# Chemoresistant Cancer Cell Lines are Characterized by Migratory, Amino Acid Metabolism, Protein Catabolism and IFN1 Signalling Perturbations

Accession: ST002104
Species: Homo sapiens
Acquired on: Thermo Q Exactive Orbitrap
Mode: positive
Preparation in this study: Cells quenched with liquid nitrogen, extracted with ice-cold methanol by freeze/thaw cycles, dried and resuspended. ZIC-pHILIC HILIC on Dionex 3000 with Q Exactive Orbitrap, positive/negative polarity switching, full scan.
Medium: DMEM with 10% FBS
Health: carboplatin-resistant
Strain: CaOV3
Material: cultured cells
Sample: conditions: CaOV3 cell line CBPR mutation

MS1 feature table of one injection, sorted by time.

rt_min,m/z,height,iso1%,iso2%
4.87,114.0949,8.7e5,-,-
4.89,174.0762,3.4e6,-,-
4.89,276.1265,1.1e6,-,-
4.89,91.0544,9.0e5,-,-
4.90,156.0769,1.1e6,-,-
4.90,144.9378,9.9e5,-,-
4.92,194.1178,9.3e5,-,-
4.92,840.6427,8.9e5,-,-
4.95,357.0880,1.6e6,-,-
4.95,248.1755,1.4e6,-,-
4.95,145.0282,1.1e6,-,-
4.96,123.9645,1.9e6,-,-
4.98,950.7072,1.0e6,-,-
4.98,300.2900,8.9e5,-,-
4.99,380.1640,1.3e6,-,-
4.99,186.1240,1.0e6,-,-
5.06,145.0048,1.2e6,-,-
5.06,162.9846,9.0e5,-,-
5.07,224.1283,1.1e6,-,-
5.09,104.0708,1.5e6,-,-
5.09,147.0006,1.1e6,-,-
5.09,144.9351,9.5e5,-,-
5.10,91.0545,9.4e5,-,-
5.10,145.0305,8.9e5,-,-
5.12,951.0423,9.4e5,-,-
5.13,144.9603,1.6e6,-,-
5.13,95.0605,1.0e6,-,-
5.18,212.0875,1.3e6,-,-
5.18,91.0545,9.2e5,-,-
5.19,144.9633,2.1e6,-,-
5.19,146.9610,9.9e5,-,-
5.21,234.0771,3.7e6,-,-
5.21,112.0871,3.1e6,-,-
5.21,136.0758,1.2e6,-,-
5.22,87.4000,9.4e5,-,-
5.25,168.0656,9.7e5,-,-
5.30,115.0949,4.2e6,-,-
5.30,471.3529,1.0e6,-,-
5.31,253.9907,1.1e6,-,-
5.31,116.0708,1.1e6,-,-
5.33,147.9776,1.7e6,-,-
5.33,168.1231,1.2e6,-,-
5.33,106.0864,9.3e5,-,-
5.33,144.1022,8.6e5,-,-
5.34,151.0967,1.9e6,-,-
5.36,236.9172,5.4e6,-,-
5.36,211.1078,2.8e6,-,-
5.37,161.0793,2.2e6,-,-
5.37,642.6028,1.3e6,-,-
5.39,138.0663,1.1e6,-,-
5.40,144.9352,1.1e6,-,-
5.42,559.4571,9.2e5,-,-
5.43,244.8785,1.2e6,-,-
5.45,121.9663,4.0e6,-,-
5.45,145.9794,3.2e6,-,-
5.45,146.9926,1.3e6,-,-
5.45,146.9707,1.2e6,-,-
5.45,146.9610,1.1e6,-,-
5.45,210.8990,9.5e5,-,-
5.48,144.9633,2.6e6,-,-
5.49,145.0053,2.5e6,-,-
5.49,145.0268,1.2e6,-,-
5.49,147.0021,1.2e6,-,-
5.51,144.9667,1.8e6,-,-
5.51,242.8807,8.8e5,-,-
5.54,144.9584,1.9e6,-,-
5.57,283.8179,4.6e6,-,-
5.57,327.8471,2.2e6,-,-
5.59,298.0968,2.6e6,-,-
5.60,422.7441,8.6e5,-,-
5.62,180.0657,4.8e6,-,-
5.62,105.0336,9.9e5,-,-
5.65,144.9703,3.2e6,-,-
5.65,375.0984,2.1e6,-,-
5.65,146.9683,1.4e6,-,-
5.66,174.0762,1.9e6,-,-
5.66,196.8843,1.6e6,-,-
5.66,146.9707,1.2e6,-,-
5.68,248.1754,9.3e5,-,-
5.71,144.9630,2.2e6,-,-
5.71,146.9965,9.8e5,-,-
5.72,145.0024,2.0e6,-,-
5.72,146.9608,8.6e5,-,-
5.75,145.0303,8.9e5,-,-
5.80,796.6193,8.6e5,-,-
5.84,147.0006,9.2e5,-,-
5.87,144.9358,1.1e6,-,-
5.89,144.9918,2.6e6,-,-
5.92,328.8419,4.9e6,-,-
5.92,144.9602,2.3e6,-,-
5.92,279.1592,8.6e5,-,-
5.93,285.8161,2.0e6,-,-
6.03,145.0051,1.4e6,-,-
6.06,144.9729,1.8e6,-,-
6.09,325.8490,4.7e6,-,-
6.12,506.7080,4.7e6,-,-
6.15,508.7064,1.3e6,-,-
6.15,419.7732,1.0e6,-,-
6.15,144.9561,9.2e5,-,-
6.16,323.8509,3.8e6,-,-
6.16,322.8333,9.2e5,-,-
6.18,281.8197,3.1e6,-,-
6.22,192.1386,1.1e6,-,-
6.24,148.0428,3.3e6,-,-
6.25,595.6405,3.2e6,-,-
6.25,144.9601,1.2e6,-,-
6.43,377.0454,8.7e5,-,-
6.45,134.0813,1.7e6,-,-
6.48,374.7489,1.5e6,-,-
6.60,558.4540,2.8e6,-,-
6.60,400.2442,1.8e6,-,-
6.60,149.1327,1.6e6,-,-
6.60,190.0899,1.5e6,-,-
6.60,362.2707,1.4e6,-,-
6.60,345.2445,1.3e6,-,-
6.62,167.1432,3.5e6,-,-
6.62,682.5737,2.2e6,-,-
6.62,372.7502,2.1e6,-,-
6.66,309.1267,4.7e6,-,-
6.66,686.5699,8.9e5,-,-
6.68,500.7134,5.3e6,-,-
6.68,203.1643,3.6e6,-,-
6.68,276.1959,1.9e6,-,-
6.68,288.2534,1.7e6,-,-
6.68,186.1573,9.1e5,-,-
6.68,336.1808,8.8e5,-,-
6.69,771.5059,1.1e6,-,-
6.69,370.7531,1.1e6,-,-
6.69,145.0017,1.1e6,-,-
6.71,586.4858,4.9e6,-,-
6.72,310.1302,1.1e6,-,-
6.72,610.3873,1.0e6,-,-
6.74,585.4889,1.3e6,-,-
6.75,448.3448,1.4e6,-,-
6.75,413.3075,1.3e6,-,-
6.75,145.0049,1.1e6,-,-
6.75,559.4573,1.0e6,-,-
6.75,320.2242,8.6e5,-,-
6.77,144.9632,9.8e5,-,-
6.78,430.3337,1.8e6,27,-
6.80,257.1497,2.3e6,-,-
6.83,591.6443,4.5e6,14,-
6.83,383.2177,1.6e6,-,-
6.90,331.2544,1.2e6,-,-
6.96,463.6826,9.9e5,-,-
6.99,244.1905,1.5e6,-,-
7.01,341.7639,4.2e6,35,-
7.01,344.2799,1.9e6,-,-
7.01,684.5721,1.7e6,-,-
7.01,351.2504,1.7e6,-,-
7.01,276.7281,1.6e6,-,-
7.01,773.5033,1.5e6,-,-
7.01,679.6302,1.1e6,-,-
7.01,322.8276,9.2e5,-,-
7.02,593.6424,5.0e6,-,-
7.02,195.1229,1.9e6,-,-
7.02,113.3348,1.4e6,-,-
7.02,461.6843,9.8e5,-,-
7.04,680.5723,2.1e6,-,-
7.04,450.3214,1.3e6,-,-
7.04,324.8657,9.3e5,-,-
7.04,322.8671,8.6e5,-,-
7.06,724.5691,2.2e6,-,-
7.06,589.6457,2.0e6,-,-
7.06,498.4018,1.4e6,-,-
7.06,597.6384,1.3e6,-,-
7.06,769.5069,8.6e5,-,-
7.07,272.2333,4.1e6,-,-
7.07,209.1650,3.2e6,-,-
7.07,461.8573,2.9e6,48,-
7.07,100.1124,2.3e6,-,-
7.07,326.3782,1.9e6,-,-
7.07,190.0899,1.6e6,-,-
7.07,227.6772,1.6e6,-,-
7.07,218.2117,1.5e6,-,-
7.07,243.0878,1.2e6,-,-
7.07,216.1597,1.0e6,-,-
7.07,403.3052,9.5e5,-,-
7.09,168.1232,4.5e6,-,-
7.09,274.1075,3.0e6,-,-
7.09,158.1177,2.4e6,-,-
7.09,332.3309,2.2e6,-,-
7.09,402.2332,1.5e6,-,-
7.09,201.1125,1.5e6,-,-
7.09,281.1497,1.3e6,-,-
7.09,155.1182,1.2e6,-,-
7.10,510.1370,3.2e6,-,-
7.10,239.1390,2.9e6,-,-
7.10,161.0711,2.7e6,-,-
7.10,130.0864,2.5e6,-,-
7.10,374.1706,2.3e6,-,-
7.10,354.1443,2.1e6,-,-
7.10,202.0869,1.9e6,-,-
7.10,186.1127,1.8e6,-,-
7.10,120.0810,1.3e6,-,-
7.12,211.1079,5.5e6,-,-
7.12,235.1180,4.7e6,-,-
7.12,393.2610,4.1e6,-,-
7.12,545.2075,3.9e6,-,-
7.12,252.1440,3.8e6,-,-
7.12,105.0337,3.8e6,-,-
7.12,229.1548,3.7e6,-,-
7.12,243.1339,3.7e6,-,-
7.12,217.1072,3.5e6,-,-
7.12,236.1858,3.2e6,-,-
7.12,304.3001,3.0e6,-,-
7.12,222.0794,2.7e6,-,-
7.12,526.3726,2.5e6,-,-
7.12,136.0618,2.2e6,-,-
7.12,160.0970,2.2e6,-,-
7.12,371.2656,2.1e6,-,-
7.12,91.0540,2.0e6,-,-
7.12,174.0221,1.4e6,-,-
7.12,273.0908,1.4e6,-,-
7.12,516.1149,1.0e6,-,-
7.13,150.0586,4.8e6,-,-
7.13,206.0846,4.7e6,-,-
7.13,413.2882,4.2e6,-,-
7.13,161.0922,2.7e6,-,-
7.13,237.1348,2.5e6,-,-
7.13,372.2493,2.5e6,-,-
7.13,118.0653,2.1e6,-,-
7.13,380.1738,1.9e6,-,-
7.13,304.1577,1.7e6,-,-
7.13,172.0970,1.4e6,-,-
7.13,164.0819,1.3e6,-,-
7.13,119.0606,1.3e6,-,-
7.13,253.1286,1.2e6,-,-
7.13,92.0582,9.2e5,-,-
7.15,85.0280,3.6e6,-,-
7.15,168.0898,2.6e6,-,-
7.15,290.1023,2.4e6,-,-
7.15,226.0037,1.7e6,-,-
7.15,102.0914,1.2e6,-,-
7.16,174.0762,4.4e6,-,-
7.16,128.0707,3.1e6,-,-
7.16,810.1790,1.7e6,73,-
7.16,247.1081,1.6e6,-,-
7.16,139.0979,1.3e6,-,-
7.16,199.9880,1.3e6,-,-
7.18,123.0438,2.7e6,-,-
7.18,97.0399,2.4e6,-,-
7.18,377.0449,1.9e6,-,-
7.18,187.0967,1.4e6,-,-
7.18,205.0644,1.4e6,-,-
7.18,529.3584,1.1e6,-,-
7.18,114.0553,9.0e5,-,-
7.19,323.1063,1.3e6,-,-
7.19,762.5897,1.2e6,-,-
7.19,387.2489,9.1e5,-,-
7.21,246.1434,3.1e6,-,-
7.21,206.0484,2.3e6,-,-
7.21,733.5562,1.7e6,-,-
7.21,131.0163,1.5e6,-,-
7.21,744.5896,9.7e5,-,-
7.22,470.1059,2.0e6,-,-
7.22,250.0936,1.4e6,-,-
7.22,180.0449,1.4e6,-,-
7.22,127.0499,1.0e6,-,-
7.22,682.5734,9.1e5,-,-
7.24,787.6035,3.1e6,-,-
7.24,229.1184,2.4e6,-,-
7.24,146.0814,1.5e6,-,-
7.24,104.0708,1.4e6,-,-
7.24,383.2178,1.3e6,-,-
7.24,237.0870,1.0e6,-,-
7.24,812.6139,8.8e5,-,-
7.25,581.9672,1.8e6,-,-
7.25,116.0708,1.8e6,-,-
7.25,730.5366,1.4e6,-,-
7.27,285.0905,1.9e6,-,-
7.28,197.1037,2.2e6,-,-
7.28,620.9928,9.6e5,-,-
7.28,1037.0823,8.8e5,-,-
7.30,224.0225,3.8e6,-,-
7.30,579.9689,2.1e6,-,-
7.30,718.5734,1.1e6,-,-
7.31,206.9959,1.8e6,-,-
7.31,276.7278,1.3e6,-,-
7.31,206.0929,1.2e6,-,-
7.31,162.9846,1.1e6,-,-
7.33,519.0398,2.8e6,-,-
7.33,911.2432,2.6e6,43,-
7.33,300.2041,1.2e6,-,-
7.34,160.0431,4.9e6,-,-
7.34,599.4019,2.9e6,-,-
7.34,297.0905,1.4e6,-,-
7.34,132.9648,1.0e6,-,-
7.36,518.0443,3.9e6,-,-
7.36,520.0410,2.3e6,33,45
7.36,232.1923,1.9e6,-,-
7.36,619.9879,1.8e6,-,-
7.36,621.9861,1.7e6,60,-
7.36,232.1095,1.1e6,-,-
7.37,517.0406,3.4e6,-,-
7.37,136.0759,1.2e6,-,-
7.37,734.5635,1.1e6,-,-
7.37,1097.9961,1.0e6,89,72
7.39,478.1081,3.9e6,-,-
7.39,113.0710,8.7e5,-,-
7.42,149.0234,9.9e5,-,-
7.45,147.0766,2.1e6,-,-
7.45,302.1238,1.1e6,-,-
7.46,140.0820,1.7e6,-,-
7.48,214.0909,4.2e6,-,-
7.48,479.1112,9.8e5,-,-
7.49,593.6420,3.1e6,-,-
7.49,591.6440,2.8e6,-,-
7.49,680.5735,1.2e6,-,-
7.49,195.1228,8.9e5,-,-
7.51,595.6403,1.9e6,-,-
7.51,589.6456,1.3e6,-,-
7.51,682.5733,1.3e6,-,-
7.51,684.5710,9.6e5,-,-
7.51,284.2953,9.6e5,-,-
7.51,233.9274,9.2e5,-,-
7.52,154.0501,2.0e6,-,-
7.52,130.1592,1.3e6,-,-
7.52,233.0919,1.2e6,-,-
7.52,412.7823,1.1e6,-,-
7.54,144.9627,9.0e5,-,-
7.55,500.7133,3.1e6,-,-
7.57,311.0738,2.0e6,-,-
7.57,100.1121,1.6e6,-,-
7.57,210.8986,1.2e6,-,-
7.57,150.0343,1.0e6,-,-
7.59,289.0920,5.2e6,-,-
7.59,325.8490,4.0e6,-,-
7.59,246.1145,1.6e6,-,-
7.59,114.0915,1.1e6,-,-
7.59,121.0397,9.0e5,-,-
7.60,232.2493,2.7e6,-,-
7.60,139.0503,2.2e6,-,-
7.60,158.0814,1.7e6,-,-
7.60,196.8845,1.6e6,-,-
7.60,194.1179,1.1e6,-,-
7.60,203.1026,9.8e5,-,-
7.60,214.1000,8.7e5,-,-
7.62,417.7749,4.3e6,-,-
7.62,323.8503,2.7e6,-,-
7.62,238.9149,1.4e6,-,-
7.62,322.8672,1.0e6,-,-
7.63,224.0586,1.2e6,-,-
7.63,144.9977,1.1e6,-,-
7.63,227.1876,1.0e6,-,-
7.63,374.7490,9.7e5,-,-
7.63,475.3255,9.1e5,-,-
7.63,144.0655,9.0e5,-,-
7.65,272.0782,3.1e6,-,-
7.65,170.0543,2.3e6,-,-
7.65,414.7810,1.8e6,-,-
7.65,95.0605,1.0e6,-,-
7.66,156.0769,1.5e6,-,-
7.66,275.0816,1.5e6,-,-
7.66,273.0712,1.3e6,-,-
7.66,322.8278,9.2e5,-,-
7.69,396.1814,1.5e6,-,-
7.71,232.1151,4.7e6,-,-
7.71,396.2495,4.5e6,-,-
7.71,195.0819,2.9e6,-,-
7.71,286.1039,1.7e6,-,-
7.71,340.2811,1.2e6,-,-
7.72,283.1037,4.9e6,-,-
7.72,541.8269,1.8e6,-,-
7.72,324.8257,1.2e6,-,-
7.72,116.0708,1.1e6,-,-
7.72,233.9277,9.9e5,-,-
7.74,397.1779,4.9e6,-,-
7.74,452.8935,4.3e6,-,-
7.74,124.0759,4.1e6,-,-
7.74,273.0583,3.2e6,-,-
7.74,364.9628,1.0e6,-,-
7.75,275.0276,3.8e6,-,-
7.75,450.8952,2.8e6,-,-
7.75,138.0547,1.3e6,-,-
7.75,235.9256,1.2e6,-,-
7.77,300.0404,2.4e6,-,-
7.77,365.9586,1.9e6,-,-
7.77,197.0815,1.3e6,-,-
7.77,154.0612,1.2e6,-,-
7.78,454.8915,2.3e6,-,-
7.80,232.1982,5.3e6,-,-
7.80,170.1409,3.3e6,-,-
7.80,230.3721,2.3e6,-,-
7.80,100.1120,1.7e6,-,-
7.80,139.0867,1.6e6,-,-
7.80,219.0798,1.3e6,-,-
7.81,637.3857,1.5e6,-,-
7.81,180.1022,1.3e6,-,-
7.81,92.0584,9.6e5,-,-
7.83,173.0810,4.3e6,-,-
7.83,232.0670,2.9e6,-,-
7.83,170.0512,2.6e6,-,-
7.83,102.0914,2.4e6,-,-
7.83,475.3255,1.3e6,-,-
7.84,377.1457,5.3e6,-,-
7.84,324.8656,1.2e6,-,-
7.86,232.2465,5.0e6,-,-
7.86,232.0552,3.6e6,-,-
7.86,100.1123,2.4e6,-,-
